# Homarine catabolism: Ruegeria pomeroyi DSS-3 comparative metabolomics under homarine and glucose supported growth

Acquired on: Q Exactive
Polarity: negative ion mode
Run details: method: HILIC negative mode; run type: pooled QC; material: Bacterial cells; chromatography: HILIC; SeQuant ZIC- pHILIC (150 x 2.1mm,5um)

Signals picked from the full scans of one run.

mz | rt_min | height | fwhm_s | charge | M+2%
146.0713 | 7.87 | 1.1e5 | 2 | - | -
96.9588 | 7.87 | 1.0e5 | 2 | - | -
189.0772 | 7.87 | 1.0e5 | 1 | - | -
162.0662 | 7.87 | 9.5e4 | 1 | - | -
172.0619 | 7.87 | 9.3e4 | 2 | - | -
125.0343 | 7.87 | 9.0e4 | 1 | - | -
111.0188 | 7.87 | 8.9e4 | 1 | - | -
149.0457 | 7.87 | 8.8e4 | 2 | - | -
161.0456 | 7.87 | 8.0e4 | 1 | - | -
88.9867 | 7.87 | 6.0e4 | 2 | - | -
98.9477 | 7.89 | 2.8e5 | 24 | - | -
80.9639 | 7.89 | 1.3e5 | 99 | - | -
358.8731 | 7.89 | 1.3e5 | 20 | - | -
61.0178 | 7.89 | 1.2e5 | 1 | - | -
304.6800 | 7.89 | 7.0e4 | 21 | - | -
61.0167 | 7.89 | 2.1e5 | 1 | - | -
267.0734 | 7.89 | 9.3e4 | 12 | - | -
294.6882 | 7.91 | 1.4e5 | 21 | - | -
61.0172 | 7.91 | 8.9e4 | 1 | - | -
78.9656 | 7.91 | 8.5e4 | 27 | - | -
61.0359 | 7.91 | 6.8e4 | 6 | - | -
296.6863 | 7.92 | 1.2e5 | 33 | - | -
298.6848 | 7.92 | 6.2e4 | 21 | - | -
96.9761 | 7.92 | 3.9e5 | 12 | - | -
159.0666 | 7.94 | 3.8e5 | 1 | - | -
175.0616 | 7.94 | 3.6e5 | 1 | - | -
163.0615 | 7.94 | 3.5e5 | 1 | - | -
105.0445 | 7.94 | 3.3e5 | 1 | - | -
186.0777 | 7.94 | 3.0e5 | 1 | - | -
146.0713 | 7.94 | 2.8e5 | 2 | - | -
135.0665 | 7.94 | 2.7e5 | 2 | - | -
122.0348 | 7.94 | 2.6e5 | 1 | - | -
136.0504 | 7.94 | 2.6e5 | 1 | - | -
150.0662 | 7.94 | 2.5e5 | 1 | - | -
172.0620 | 7.94 | 2.4e5 | 2 | - | -
198.0778 | 7.94 | 2.3e5 | 2 | - | -
173.0823 | 7.94 | 2.2e5 | 1 | - | -
189.0773 | 7.94 | 2.2e5 | 1 | - | -
90.0085 | 7.94 | 2.1e5 | 2 | - | -
144.0556 | 7.94 | 2.1e5 | 2 | - | -
123.0552 | 7.94 | 1.9e5 | 1 | - | -
162.0663 | 7.94 | 1.9e5 | 1 | - | -
108.0554 | 7.94 | 1.8e5 | 1 | - | -
149.0458 | 7.94 | 1.6e5 | 2 | - | -
177.0772 | 7.94 | 1.5e5 | 2 | - | -
160.0619 | 7.94 | 1.4e5 | 2 | - | -
160.0506 | 7.94 | 1.4e5 | 2 | - | -
187.0618 | 7.94 | 1.4e5 | 1 | - | -
121.0395 | 7.94 | 1.4e5 | 1 | - | -
96.9588 | 7.94 | 1.3e5 | 1 | - | -
133.0395 | 7.94 | 1.3e5 | 2 | - | -
161.0824 | 7.94 | 1.2e5 | 3 | - | -
161.0457 | 7.94 | 1.1e5 | 2 | - | -
190.0727 | 7.94 | 1.0e5 | 2 | - | -
134.0713 | 7.94 | 9.9e4 | 1 | - | -
116.0242 | 7.94 | 9.7e4 | 2 | - | -
158.0463 | 7.94 | 9.5e4 | 2 | - | -
173.0458 | 7.94 | 9.4e4 | 2 | - | -
96.0554 | 7.94 | 9.3e4 | 1 | - | -
137.0345 | 7.94 | 8.7e4 | 2 | - | -
164.0455 | 7.94 | 8.5e4 | 2 | - | -
162.0774 | 7.94 | 7.8e4 | 3 | - | -
165.0772 | 7.94 | 6.4e4 | 2 | - | -
61.0167 | 7.97 | 1.4e5 | 2 | - | -
214.0806 | 7.97 | 7.7e4 | 2 | - | -
133.0508 | 7.99 | 3.3e5 | 1 | - | -
120.0555 | 7.99 | 3.1e5 | 1 | - | -
131.0352 | 7.99 | 3.1e5 | 1 | - | -
134.0349 | 7.99 | 2.9e5 | 1 | - | -
163.0616 | 7.99 | 2.9e5 | 1 | - | -
148.0506 | 7.99 | 2.8e5 | 1 | - | -
118.0398 | 7.99 | 2.7e5 | 1 | - | -
92.0241 | 7.99 | 2.6e5 | 2 | - | -
171.0667 | 7.99 | 2.5e5 | 1 | - | -
147.0666 | 7.99 | 2.4e5 | 1 | - | -
66.0085 | 7.99 | 2.4e5 | 1 | - | -
157.0509 | 7.99 | 2.2e5 | 1 | - | -
136.0504 | 7.99 | 2.2e5 | 1 | - | -
122.0348 | 7.99 | 2.1e5 | 1 | - | -
159.0666 | 7.99 | 2.1e5 | 1 | - | -
65.0132 | 7.99 | 2.0e5 | 2 | - | -
68.0129 | 7.99 | 2.0e5 | 1 | - | -
186.0777 | 7.99 | 1.9e5 | 1 | - | -
150.0663 | 7.99 | 1.9e5 | 1 | - | -
175.0617 | 7.99 | 1.9e5 | 1 | - | -
222.7642 | 7.99 | 1.7e5 | 48 | - | -
124.0505 | 7.99 | 1.7e5 | 1 | - | -
130.0399 | 7.99 | 1.7e5 | 2 | - | -
95.0238 | 7.99 | 1.4e5 | 2 | - | -
96.9588 | 7.99 | 1.4e5 | 1 | - | -
138.0661 | 7.99 | 1.3e5 | 1 | - | -
108.0554 | 7.99 | 1.3e5 | 1 | - | -
146.0713 | 7.99 | 1.3e5 | 2 | - | -
173.0823 | 7.99 | 1.3e5 | 1 | - | -
189.0773 | 7.99 | 1.3e5 | 2 | - | -
108.0191 | 7.99 | 1.3e5 | 1 | - | -
162.0663 | 7.99 | 1.2e5 | 1 | - | -
111.0551 | 7.99 | 1.2e5 | 1 | - | -
134.0713 | 7.99 | 1.2e5 | 2 | - | -
177.0773 | 7.99 | 1.0e5 | 2 | - | -
